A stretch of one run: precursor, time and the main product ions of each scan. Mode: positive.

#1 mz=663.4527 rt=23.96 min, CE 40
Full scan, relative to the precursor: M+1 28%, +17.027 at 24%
(327.078, 100)
(607.391, 92)
(439.202, 71)
(551.326, 70)
(383.140, 66)
(495.264, 58)
(57.070, 38)
(663.450, 36)
(467.546, 9)
(203.878, 8)
(116.893, 8)
(51.908, 7)

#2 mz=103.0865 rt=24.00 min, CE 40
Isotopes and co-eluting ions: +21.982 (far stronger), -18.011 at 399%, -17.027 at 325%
(87.857, 100)
(62.434, 85)
(50.837, 81)

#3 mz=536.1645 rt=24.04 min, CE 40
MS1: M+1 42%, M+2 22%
(299.062, 100)
(73.047, 43)
(167.055, 40)
(91.057, 33)
(149.045, 28)
(344.976, 24)
(283.031, 22)
(225.042, 19)
(266.996, 18)
(503.105, 18)
(281.050, 15)
(415.038, 12)
(239.096, 8)
(251.038, 7)
(233.794, 6)

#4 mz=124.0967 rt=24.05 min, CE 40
(83.060, 100)
(107.060, 22)
(60.074, 10)
(66.918, 9)

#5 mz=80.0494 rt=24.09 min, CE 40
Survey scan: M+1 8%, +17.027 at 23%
(80.049, 100)
(53.039, 1)

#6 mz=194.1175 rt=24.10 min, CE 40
(72.081, 100)
(123.011, 41)
(147.080, 21)
(71.073, 16)
(194.117, 6)
(59.049, 5)
(56.050, 3)
(84.081, 3)
(91.054, 2)
(70.065, 2)
(176.972, 2)
(166.086, 2)
(148.112, 2)
(141.021, 1)
(129.069, 1)
(124.112, 1)
(158.960, 1)
(57.058, 1)
(135.116, 1)

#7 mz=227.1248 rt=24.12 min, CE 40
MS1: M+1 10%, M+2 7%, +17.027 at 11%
(114.066, 100)
(218.060, 6)
(97.101, 5)

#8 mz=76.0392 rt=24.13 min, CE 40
(52.478, 100)
(51.189, 93)

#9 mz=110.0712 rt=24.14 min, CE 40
(110.060, 100)
(110.072, 60)
(110.096, 22)
(110.105, 19)
(110.079, 15)

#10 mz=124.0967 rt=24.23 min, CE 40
(83.060, 100)
(107.060, 14)
(60.078, 10)

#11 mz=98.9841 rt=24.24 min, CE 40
(98.984, 100)
(71.049, 5)
(72.081, 4)
(82.028, 3)
(58.065, 3)
(82.065, 3)

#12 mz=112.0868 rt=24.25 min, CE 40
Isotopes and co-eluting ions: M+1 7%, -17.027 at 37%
(112.087, 100)
(95.060, 68)
(57.045, 40)
(70.065, 33)
(84.081, 13)
(84.055, 10)
(84.921, 9)
(88.043, 9)
(60.932, 8)

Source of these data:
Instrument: Thermo Q Exactive HF-X Orbitrap
Method: data-dependent MS/MS, positive mode
Run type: pooled QC
Sample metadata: chromatography: HILIC; SeQuant ZIC- pHILIC (150 x 2.1mm,5um); material: Brain
Project: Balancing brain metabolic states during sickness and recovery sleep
